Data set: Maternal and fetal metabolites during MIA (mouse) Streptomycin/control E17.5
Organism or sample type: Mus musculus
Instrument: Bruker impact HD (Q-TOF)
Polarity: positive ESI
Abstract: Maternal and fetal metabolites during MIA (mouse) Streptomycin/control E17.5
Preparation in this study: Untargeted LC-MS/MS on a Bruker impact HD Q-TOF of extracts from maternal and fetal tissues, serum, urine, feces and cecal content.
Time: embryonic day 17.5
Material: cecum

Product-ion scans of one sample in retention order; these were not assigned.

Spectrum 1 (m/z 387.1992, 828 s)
strong (>30%): 387.195 385.257
medium (5-30%): 385.292 283.157 210.029 109.102 273.095 340.786 346.892 240.228 90.978 385.203
weak (<5%): 321.319 381.965

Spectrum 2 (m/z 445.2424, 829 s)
strong (>30%): 443.332
medium (5-30%): 399.233 443.259 115.960 206.891 427.349 375.375 190.900 225.062 215.140 268.952 442.228 89.061 423.940

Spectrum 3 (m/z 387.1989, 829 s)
strong (>30%): 387.198 385.256
medium (5-30%): 385.296 385.213 341.197 364.041 270.956 337.261
weak (<5%): 80.948 221.108 156.145 218.916 177.992 361.139

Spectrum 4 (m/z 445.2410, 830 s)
strong (>30%): 445.239
medium (5-30%): 443.334 399.245
weak (<5%): 341.197 242.927 357.755 394.028 404.964 107.957 398.350 398.778 151.110 156.968 90.975

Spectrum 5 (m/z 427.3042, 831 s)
strong (>30%): 427.305
medium (5-30%): 107.965 425.286 254.775
weak (<5%): 371.171 425.451 117.957 394.174 420.881 175.112 309.113 410.018 413.275 424.441

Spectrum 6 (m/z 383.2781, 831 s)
strong (>30%): 383.278
medium (5-30%): 101.072 95.082 338.335 214.088 272.126 145.084 184.994 153.062 213.965 359.200 181.163 216.923
weak (<5%): 316.184

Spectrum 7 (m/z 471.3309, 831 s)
strong (>30%): 471.329
medium (5-30%): 425.058 115.964 112.081 340.187 79.055 223.131 329.222 457.365 244.240 130.998 221.080 380.753
weak (<5%): 425.285

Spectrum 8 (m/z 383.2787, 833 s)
strong (>30%): 383.277
medium (5-30%): 381.270 341.198 315.783 216.918 87.046 216.940 309.241 317.210 381.324
weak (<5%): 352.231 337.283 381.190 184.887

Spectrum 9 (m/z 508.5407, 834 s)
strong (>30%): 508.545
medium (5-30%): 256.265
weak (<5%): 284.301 506.535 206.237 285.295 81.070 139.039 486.816 204.127 311.179 131.920 337.171 506.402

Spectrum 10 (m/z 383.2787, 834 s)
strong (>30%): 383.278
medium (5-30%): 216.929 111.071 203.126 364.362 300.967 320.902 381.199
weak (<5%): 151.149 226.840 322.275 380.943 341.206

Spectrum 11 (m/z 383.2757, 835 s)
strong (>30%): 383.275
medium (5-30%): 87.045 381.262 147.012 291.228 117.962 281.122 296.164 164.117 163.112 284.835 321.310 189.164 130.966

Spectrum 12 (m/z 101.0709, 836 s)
strong (>30%): 101.073
medium (5-30%): 101.048 100.112

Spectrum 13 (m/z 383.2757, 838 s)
strong (>30%): 383.275
medium (5-30%): 338.347 339.353 163.143 381.172
weak (<5%): 381.215 198.193 212.992 243.294 336.277

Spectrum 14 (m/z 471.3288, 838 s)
strong (>30%): 471.328
medium (5-30%): 469.365 469.544 82.941 241.214 125.097 297.205 265.148 358.226 468.367 468.531 205.145 170.969 413.274

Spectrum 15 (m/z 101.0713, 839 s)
strong (>30%): 101.070
medium (5-30%): 100.511 100.071
weak (<5%): 101.028

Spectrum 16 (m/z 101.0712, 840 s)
strong (>30%): 101.071
medium (5-30%): 100.076 100.510
weak (<5%): 100.683

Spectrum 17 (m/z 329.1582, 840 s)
strong (>30%): 329.156
medium (5-30%): 235.895 212.877 234.897 201.904 327.177 259.088 265.884 286.893 158.962 218.897 232.850 283.157 142.959

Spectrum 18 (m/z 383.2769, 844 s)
strong (>30%): 383.278
medium (5-30%): 245.194 340.353 338.352 381.253 381.311 190.098 87.044 225.065 289.209
weak (<5%): 80.941 341.199 203.131 282.248

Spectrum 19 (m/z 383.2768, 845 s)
strong (>30%): 383.277
medium (5-30%): 282.290 338.350 341.167 158.967 98.941 190.901 341.195 369.801 223.106 165.053 381.272 88.049 149.130

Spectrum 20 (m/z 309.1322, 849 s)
strong (>30%): 309.132
medium (5-30%): 80.949 148.941 250.216 268.127 226.952 266.121

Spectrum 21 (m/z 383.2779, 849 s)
strong (>30%): 383.279
medium (5-30%): 80.948 214.016 213.046 381.330
weak (<5%): 87.045 87.058 257.205 303.315 301.203 341.195 338.325 377.713 275.010

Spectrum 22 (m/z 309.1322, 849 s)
strong (>30%): 309.132
medium (5-30%): 173.039 125.131 158.950 82.945 178.894 90.977 307.151 270.276 80.940 115.077 240.968 220.142 81.065

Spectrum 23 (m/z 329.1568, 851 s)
strong (>30%): 329.157 90.977
medium (5-30%): 281.902 327.215 107.966 222.867 135.002 281.848 192.786 211.885 293.241 123.042 158.012 212.880

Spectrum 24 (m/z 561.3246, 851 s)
strong (>30%): 559.517
medium (5-30%): 559.379 561.324
weak (<5%): 282.278

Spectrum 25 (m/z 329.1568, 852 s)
strong (>30%): 329.159
medium (5-30%): 90.976 283.153 240.841 288.250 260.946 285.948 327.146 200.196 281.896 191.901 269.158
weak (<5%): 282.815 285.164

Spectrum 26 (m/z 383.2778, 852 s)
strong (>30%): 383.278
medium (5-30%): 337.096 219.095 343.261 169.052 381.181 337.238 133.968 211.060 336.976 345.203 313.234 341.195 96.914

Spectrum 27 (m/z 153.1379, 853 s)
strong (>30%): 153.138
medium (5-30%): 124.088

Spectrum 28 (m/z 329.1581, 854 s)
strong (>30%): 329.157
medium (5-30%): 281.908 283.151 271.132 327.209 85.105 231.932 327.133 90.979 139.023 149.057 240.879 232.871 262.899

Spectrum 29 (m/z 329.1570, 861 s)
strong (>30%): 329.158
medium (5-30%): 281.906 327.179 90.975 234.112 288.238 244.888 253.073 233.152 282.286 197.064 282.901 286.310 162.045

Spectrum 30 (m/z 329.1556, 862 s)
strong (>30%): 329.157
medium (5-30%): 263.882 281.893 327.215 278.049 262.885 191.032 222.835 90.058 285.810 90.978 130.831 268.094
weak (<5%): 158.959

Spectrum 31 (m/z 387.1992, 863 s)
strong (>30%): 387.202 385.255
medium (5-30%): 80.950 341.200 75.044
weak (<5%): 312.152 343.147 384.961 385.065 187.991 216.932 211.063 254.067 283.009

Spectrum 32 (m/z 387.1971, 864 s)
strong (>30%): 387.196 385.256
medium (5-30%): 134.970 341.208 385.220 364.761 190.875 315.114 251.926 292.993 339.348 80.949 228.028 341.175

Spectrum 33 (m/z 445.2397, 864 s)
strong (>30%): 445.240
medium (5-30%): 443.299 399.226 225.160 245.107 376.982 215.044 80.948 140.066 342.196 400.235 358.189 422.964 443.237

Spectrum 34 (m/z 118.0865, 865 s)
strong (>30%): 118.086
medium (5-30%): 100.052

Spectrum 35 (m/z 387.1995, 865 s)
strong (>30%): 387.196 385.255
medium (5-30%): 213.089 341.215 80.949 342.311 385.062 170.043 185.897 381.270
weak (<5%): 146.989 319.222 126.971 302.988

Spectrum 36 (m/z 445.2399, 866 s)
strong (>30%): 445.238
medium (5-30%): 399.242 443.330 354.168 90.973
weak (<5%): 222.970 206.885 314.205 400.248 227.126 295.699 226.952 202.106 400.859

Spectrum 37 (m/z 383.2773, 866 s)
strong (>30%): 383.278
medium (5-30%): 381.258 216.926 112.071 245.053 107.969 145.084 338.329 381.203 80.947 214.254 381.165 217.930 381.293

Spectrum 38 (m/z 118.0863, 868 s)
strong (>30%): 118.086
medium (5-30%): 117.981 116.974
weak (<5%): 117.960

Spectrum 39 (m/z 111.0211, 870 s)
strong (>30%): 106.016 97.008
medium (5-30%): 100.013 93.041 89.003

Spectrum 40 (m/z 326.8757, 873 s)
strong (>30%): 90.979 158.963
medium (5-30%): 92.907 284.921 284.972 283.319 156.011 93.069 159.950 140.959 190.041 184.984 239.923 269.864

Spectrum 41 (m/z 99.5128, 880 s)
strong (>30%): 97.009 88.005 98.006
medium (5-30%): 87.987 74.939 92.949
weak (<5%): 94.943

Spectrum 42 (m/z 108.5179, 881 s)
strong (>30%): 98.014 96.010 97.010
medium (5-30%): 87.002 88.006 106.025 98.954 84.004 87.056

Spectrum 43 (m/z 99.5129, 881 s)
strong (>30%): 97.010
medium (5-30%): 88.005 98.008
weak (<5%): 89.002

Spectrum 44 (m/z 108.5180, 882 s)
strong (>30%): 98.015 87.005 96.010 106.014
medium (5-30%): 97.012 97.992 105.016 82.996 100.012 107.016 95.013 102.948 88.005 99.016

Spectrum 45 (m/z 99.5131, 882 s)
strong (>30%): 97.010
medium (5-30%): 88.005 98.008 79.997 87.006
weak (<5%): 88.029 96.010 79.000

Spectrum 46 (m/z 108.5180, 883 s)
strong (>30%): 87.005 96.010 98.016
medium (5-30%): 86.008 99.013 97.010 107.016 89.009
weak (<5%): 104.041 106.016 79.000 105.015 78.001 100.012

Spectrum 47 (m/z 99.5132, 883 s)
strong (>30%): 97.010 88.005 96.010 87.006
medium (5-30%): 98.008 89.002 74.942 90.009 87.935
weak (<5%): 87.968 91.946 95.958

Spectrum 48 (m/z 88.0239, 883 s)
strong (>30%): 77.996 82.993

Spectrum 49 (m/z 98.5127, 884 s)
strong (>30%): 96.010 87.005
medium (5-30%): 97.010 95.013 90.948
weak (<5%): 88.005 88.023 88.953

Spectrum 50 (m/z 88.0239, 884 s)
strong (>30%): 86.007 78.000 88.026 82.067
medium (5-30%): 86.065

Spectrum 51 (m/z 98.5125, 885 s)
strong (>30%): 96.010 87.005
medium (5-30%): 78.001 86.008
weak (<5%): 88.008 97.009

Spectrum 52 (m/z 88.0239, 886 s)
strong (>30%): 86.007 78.000
medium (5-30%): 74.936 88.025

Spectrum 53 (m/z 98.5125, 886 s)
strong (>30%): 96.010 87.004
medium (5-30%): 95.013 86.007 97.010 78.002
weak (<5%): 90.950

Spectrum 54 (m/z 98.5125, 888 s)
strong (>30%): 96.010 87.005
medium (5-30%): 97.010 77.998
weak (<5%): 90.949 86.007

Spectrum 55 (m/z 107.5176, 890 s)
strong (>30%): 95.014 93.022 96.010 99.016
medium (5-30%): 85.007

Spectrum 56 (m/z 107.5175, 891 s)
strong (>30%): 87.005 93.027 96.005 101.030 86.007
medium (5-30%): 98.012 86.024 105.032 79.002 103.948 95.012 97.017 84.011

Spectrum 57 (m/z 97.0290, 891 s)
strong (>30%): 87.004
medium (5-30%): 95.013 77.998 89.125 86.931

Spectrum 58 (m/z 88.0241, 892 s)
strong (>30%): 86.008 78.001
medium (5-30%): 85.007

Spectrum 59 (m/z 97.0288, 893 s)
strong (>30%): 87.005
medium (5-30%): 77.999 90.948 85.008 86.008

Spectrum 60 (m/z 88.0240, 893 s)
strong (>30%): 86.006
medium (5-30%): 78.000

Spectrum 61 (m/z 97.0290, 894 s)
strong (>30%): 87.006
medium (5-30%): 86.006 95.013

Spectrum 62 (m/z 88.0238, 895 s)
strong (>30%): 86.007 85.519

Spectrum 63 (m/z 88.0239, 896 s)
strong (>30%): 86.006 79.018
medium (5-30%): 88.022

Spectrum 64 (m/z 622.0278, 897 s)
strong (>30%): 622.027
medium (5-30%): 245.937 267.938 290.926 243.931 331.954 455.977 291.936 269.944 287.949 289.939 204.978 292.953 558.013

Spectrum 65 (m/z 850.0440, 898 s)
strong (>30%): 808.006 850.039 808.997
medium (5-30%): 675.980 737.800 601.957 431.942 808.567 809.880 451.958 110.070 305.900 695.195 266.941

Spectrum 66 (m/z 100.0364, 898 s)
strong (>30%): 87.005 96.011
medium (5-30%): 90.949 97.010 83.001 98.096
weak (<5%): 88.024 98.071
